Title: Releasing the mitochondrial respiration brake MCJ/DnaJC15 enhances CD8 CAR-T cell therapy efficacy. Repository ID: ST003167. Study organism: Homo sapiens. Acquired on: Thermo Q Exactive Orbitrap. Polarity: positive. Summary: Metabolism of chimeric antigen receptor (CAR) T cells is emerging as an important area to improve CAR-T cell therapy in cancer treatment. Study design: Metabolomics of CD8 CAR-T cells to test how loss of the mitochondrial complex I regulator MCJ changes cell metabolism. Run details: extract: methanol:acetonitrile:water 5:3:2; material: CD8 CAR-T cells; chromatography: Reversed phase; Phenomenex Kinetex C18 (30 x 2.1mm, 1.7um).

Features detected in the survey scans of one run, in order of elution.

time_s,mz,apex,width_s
37,450.342,8.9e4,3
37,464.284,7.2e4,3
37,390.249,5.4e4,3
37,227.201,4.0e4,3
38,378.239,1.6e5,1
38,308.207,1.3e5,1
38,110.522,1.0e5,6
38,484.190,9.6e4,1
38,362.217,7.3e4,3
38,245.138,5.8e4,3
38,144.138,5.6e4,4
38,199.001,5.0e4,8
38,179.143,4.9e4,5
38,227.010,4.7e4,7
38,222.017,3.5e4,4
38,316.212,3.4e4,4
38,286.201,3.3e4,2
38,200.996,2.0e5,8
38,195.138,1.9e5,2
38,153.011,1.2e5,7
38,536.334,1.2e5,1
38,258.206,1.1e5,2
38,209.154,1.0e5,7
38,186.981,1.0e5,8
38,145.134,9.3e4,5
38,194.118,8.4e4,9
38,181.988,7.4e4,8
38,164.107,7.3e4,3
38,116.107,6.0e4,9
38,178.123,5.8e4,2
38,133.101,5.7e4,4
38,216.923,5.6e4,6
38,448.290,5.6e4,4
38,137.096,5.2e4,6
38,331.915,5.2e4,5
38,643.225,5.2e4,3
38,123.117,5.1e4,6
38,157.006,4.7e4,5
38,420.259,4.6e4,4
38,140.996,4.4e4,6
38,155.107,4.3e4,6
38,126.956,3.1e4,5
38,265.142,3.0e4,2
38,129.959,3.0e4,4
38,277.963,2.9e4,4
38,100.112,2.9e4,3
38,174.149,2.9e4,3
39,350.217,1.6e5,2
39,288.253,1.6e5,1
39,123.080,1.0e5,10
39,151.062,8.8e4,8
39,405.285,7.9e4,2
39,364.233,5.7e4,3
39,130.533,4.4e4,7
39,164.067,4.3e4,6
39,242.022,2.7e4,3
39,181.015,1.9e5,9
39,439.230,1.9e5,1
39,462.306,1.8e5,1
39,105.033,1.5e5,1
39,200.237,1.5e5,3
39,291.116,1.1e5,4
39,210.185,1.0e5,1
39,109.022,9.4e4,9
39,669.205,9.1e4,2
39,304.285,8.8e4,1
39,183.010,8.1e4,8
39,251.127,7.6e4,3
39,408.260,7.1e4,3
39,838.559,7.0e4,6
39,205.122,6.2e4,4
39,179.014,6.1e4,8
39,904.591,5.7e4,6
39,180.022,5.1e4,7
39,165.983,5.0e4,9
39,149.133,4.9e4,5
39,788.544,4.6e4,6
39,147.117,3.8e4,5
39,111.092,3.5e4,4
39,254.248,3.3e4,2
39,269.175,3.3e4,3
39,144.066,3.2e4,4
39,293.173,2.8e4,2
39,432.311,2.2e5,1
39,812.541,1.1e5,6
39,450.321,1.1e5,2
39,906.607,1.0e5,6
39,272.222,9.8e4,2
39,110.522,9.3e4,3
39,842.590,8.6e4,6
39,95.085,8.3e4,3
39,840.574,7.5e4,6
39,366.248,7.2e4,2
39,247.166,6.8e4,9
39,372.274,6.5e4,2
39,241.142,5.6e4,6
39,199.181,5.4e4,6
39,153.994,5.3e4,8
39,344.243,5.3e4,3
39,221.154,4.9e4,6
39,95.060,4.7e4,5
39,269.211,4.1e4,4
39,762.528,4.0e4,6
39,817.579,3.3e4,3
39,888.568,3.2e4,2
39,143.981,3.0e4,8
40,227.127,1.3e5,4
40,407.302,1.2e5,3
40,429.191,7.8e4,3
40,223.169,7.1e4,6
40,97.076,4.9e4,8
40,191.107,1.6e5,2
40,387.180,1.5e5,1
40,107.060,1.4e5,3
40,339.178,1.4e5,2
40,229.144,1.2e5,2
40,255.158,1.1e5,2
40,372.243,1.0e5,1
40,362.254,1.0e5,2
40,223.064,7.7e4,2
40,241.102,7.5e4,8
40,300.217,5.7e4,4
40,218.114,5.1e4,8
40,404.264,4.9e4,5
40,185.154,4.6e4,8
40,227.164,4.4e4,6
40,409.180,4.3e4,2
40,318.300,4.2e4,3
40,84.044,4.0e4,8
40,299.184,2.0e5,2
40,313.237,1.6e5,2
40,225.196,1.5e5,2
40,223.988,1.1e5,9
40,277.216,1.0e5,2
40,112.018,7.7e4,8
40,343.211,7.3e4,2
40,139.112,6.9e4,5
40,267.195,5.9e4,3
40,127.123,4.1e4,3
40,156.991,3.7e4,8
40,286.238,3.4e4,5
40,265.180,3.0e4,4
40,161.133,2.3e4,3
41,270.315,2.1e5,1
41,297.133,1.1e5,2
41,271.188,8.6e4,2
41,199.169,7.1e4,7
41,451.322,5.5e4,2
41,283.190,4.7e4,3
41,241.179,4.1e4,3
41,282.279,2.5e4,4
41,240.196,1.9e5,1
41,423.235,1.9e5,1
41,627.534,1.5e5,5
41,577.519,9.8e4,3
41,816.575,7.7e4,6
41,374.244,6.1e4,2
41,760.585,5.8e4,5
41,905.595,5.0e4,5
41,603.535,4.9e4,6
41,279.232,3.1e4,4
41,134.060,2.9e4,5
41,909.545,2.7e4,5
41,605.550,2.0e5,5
41,258.279,1.9e5,2
41,286.143,1.8e5,1
41,111.020,1.5e5,10
41,223.096,1.4e5,1
41,340.212,1.1e5,1
41,463.365,1.0e5,1
41,542.323,8.6e4,3
41,277.143,6.4e4,2
41,764.544,5.3e4,5
41,887.564,5.1e4,7
41,839.562,4.7e4,6
41,911.562,4.6e4,5
41,145.101,4.4e4,2
41,217.122,4.3e4,2
41,843.594,4.2e4,6
41,297.242,4.1e4,3
41,882.607,4.1e4,6
42,133.065,2.1e5,1
42,473.265,2.0e5,1
42,107.085,1.5e5,1
42,889.580,7.9e4,5
42,300.290,6.3e4,2
42,814.559,5.8e4,6
42,131.534,5.7e4,7
42,655.565,5.1e4,3
42,127.039,5.0e4,3
42,184.073,5.0e4,5
42,703.575,4.6e4,2
42,371.316,4.1e4,4
42,150.128,3.9e4,4
42,251.200,3.5e4,6
42,174.957,3.5e4,4
42,804.575,3.4e4,4
42,818.589,3.2e4,4
42,87.838,3.0e4,4
42,256.227,1.8e5,2
42,297.076,1.7e5,1
42,310.130,6.9e4,2
42,249.185,6.7e4,3
42,568.340,1.9e5,1
42,288.253,1.8e5,1
42,307.248,1.6e5,1
42,101.071,1.5e5,2
42,811.668,3.7e4,5
42,378.213,3.5e4,2
42,163.075,3.4e4,1
42,234.097,2.9e4,2
42,335.220,2.8e4,2
42,816.647,2.6e4,5
42,212.201,2.2e4,3
42,181.122,2.1e4,2
43,235.133,1.1e5,2
43,237.185,1.0e5,3
43,788.617,9.5e4,9
43,406.244,8.6e4,2
43,186.185,7.0e4,2
43,285.205,5.7e4,2
43,151.097,4.7e4,2
43,762.601,4.2e4,6
43,197.154,3.6e4,2
43,213.185,3.6e4,1
43,262.092,3.6e4,2
43,300.253,3.5e4,2
43,153.139,3.3e4,6
43,145.134,2.7e4,1
43,140.068,2.6e4,6
43,240.181,2.4e4,3
43,111.055,2.3e4,3
43,353.230,2.3e4,2
43,810.599,2.3e4,3
43,293.210,1.9e4,4
43,337.104,1.1e5,2
43,227.201,5.7e4,2
43,307.188,5.4e4,2
43,339.251,3.0e4,2
44,332.331,1.3e5,3
44,330.264,6.0e4,2
44,302.233,4.4e4,2
44,223.064,4.4e4,2
44,382.316,6.0e4,2
44,253.180,5.3e4,2
44,234.928,1.6e4,6
44,840.647,1.3e4,4
45,518.322,1.2e5,2
45,200.201,1.0e5,2
45,213.006,6.2e4,4
45,272.222,6.0e4,2
45,322.295,5.5e4,2
45,147.055,2.8e4,6
45,142.123,1.0e4,2
45,255.232,7.7e3,3
45,289.154,1.8e5,1
45,284.331,1.1e5,2
45,219.196,6.0e4,3
45,296.259,2.4e4,2
46,522.356,8.2e4,2
46,235.169,6.6e4,2
46,322.238,5.1e4,2
46,221.117,2.9e4,5
46,241.216,1.2e4,2
46,214.217,9.8e3,3
46,421.233,1.6e5,1
46,444.332,9.6e4,1
46,388.212,6.9e4,1
46,163.076,5.3e4,2
46,504.360,3.4e4,2
46,309.326,3.4e4,2
46,258.243,2.4e4,1
46,381.111,2.3e4,4
46,459.302,1.1e4,2
46,304.895,9.5e3,4
47,338.342,1.3e5,2
47,336.311,4.1e4,2
47,291.253,4.0e4,2
47,313.236,3.4e4,3
47,308.280,2.1e4,2
47,329.209,1.6e4,2
47,223.097,2.2e5,2
47,213.139,2.1e5,4
47,121.028,1.8e5,2
47,95.060,1.6e5,4
47,112.087,1.1e5,3
47,122.925,1.1e5,4
47,242.926,9.8e4,4
47,109.076,9.4e4,4
47,105.954,8.1e4,2
47,258.899,7.8e4,4
47,330.158,7.6e4,4
47,299.044,7.4e4,11
47,111.092,7.3e4,4
47,415.219,6.8e4,2
47,167.154,5.6e4,4
47,274.873,5.0e4,3
47,121.076,4.7e4,4
47,156.042,4.7e4,6
47,121.966,4.6e4,2
47,173.071,4.5e4,4
47,233.079,4.5e4,4
47,145.979,4.4e4,2
47,184.907,4.1e4,3
47,152.959,4.0e4,3
47,273.167,3.1e4,4
47,292.202,3.0e4,4
47,112.896,3.0e4,2
47,160.095,2.9e4,4
47,174.938,2.8e4,4
47,161.071,2.7e4,5
47,139.123,2.6e4,2
47,147.978,2.5e4,2
47,430.389,2.4e4,1
47,190.912,2.3e4,4
47,147.092,2.2e4,3
47,87.092,2.2e4,3
47,126.103,2.2e4,3
47,133.076,2.1e4,5
47,169.076,1.9e4,3
47,342.337,1.9e4,2
47,236.921,1.9e4,3
47,261.131,1.8e4,3
47,99.092,1.7e4,3
47,206.886,1.7e4,3
47,186.923,1.6e4,4
47,470.312,1.6e4,3
47,155.129,1.3e4,3
47,478.835,1.2e4,3
47,85.076,1.2e4,5
47,138.103,1.1e4,4
47,337.260,1.1e4,3
47,163.087,1.1e4,2
47,115.123,1.0e4,3
48,110.071,3.3e4,6
48,153.114,2.2e4,3
48,136.087,1.9e4,5
48,128.118,1.4e4,2
48,150.103,1.4e4,5
48,378.321,1.5e4,3
49,100.039,1.5e5,4
49,98.071,1.3e5,4
49,122.071,7.4e4,4
49,137.082,5.9e4,3
49,163.098,5.4e4,4
49,99.055,5.2e4,4
49,238.130,4.9e4,4
49,154.098,4.1e4,4
49,113.071,4.1e4,5
49,637.494,4.0e4,2
49,166.098,3.2e4,8
49,85.040,3.2e4,4
49,152.082,3.1e4,4
49,138.066,2.7e4,3
49,161.082,2.1e4,4
49,117.066,1.9e4,4
49,153.090,1.5e4,4
49,156.077,1.4e4,5
49,120.056,1.1e4,4
49,149.082,9.3e3,3
49,175.098,9.0e3,4
49,177.077,8.7e3,3
49,160.074,7.5e3,3
49,210.128,7.5e3,3
49,131.082,7.1e3,3
49,197.103,3.7e4,4
49,124.051,1.3e4,4
49,178.109,1.2e4,3
49,176.106,1.0e4,2
49,135.079,9.2e3,2
49,150.066,8.8e3,3
50,424.363,2.0e5,2
50,468.389,1.9e5,1
50,512.416,9.8e4,2
50,556.442,6.5e4,2
50,600.468,5.3e4,2
50,848.558,2.5e4,1
50,760.506,1.9e4,3
50,738.491,1.4e4,2
50,380.337,1.1e5,3
50,363.310,5.9e4,2
50,341.266,4.2e4,2
50,151.097,4.2e4,5
50,336.311,3.3e4,2
50,239.149,2.8e4,6
50,804.531,2.3e4,1
50,638.572,1.3e4,3
50,228.232,8.7e3,5
51,319.284,3.6e4,2
51,297.240,2.9e4,2
51,185.115,2.9e4,6
51,135.117,2.6e4,2
51,658.510,2.5e4,2
51,643.527,1.5e4,6
51,177.114,6.7e3,3
51,526.431,8.1e4,2
51,570.457,5.8e4,2
51,614.483,3.2e4,2
51,547.360,1.5e4,4
52,438.379,1.5e5,2
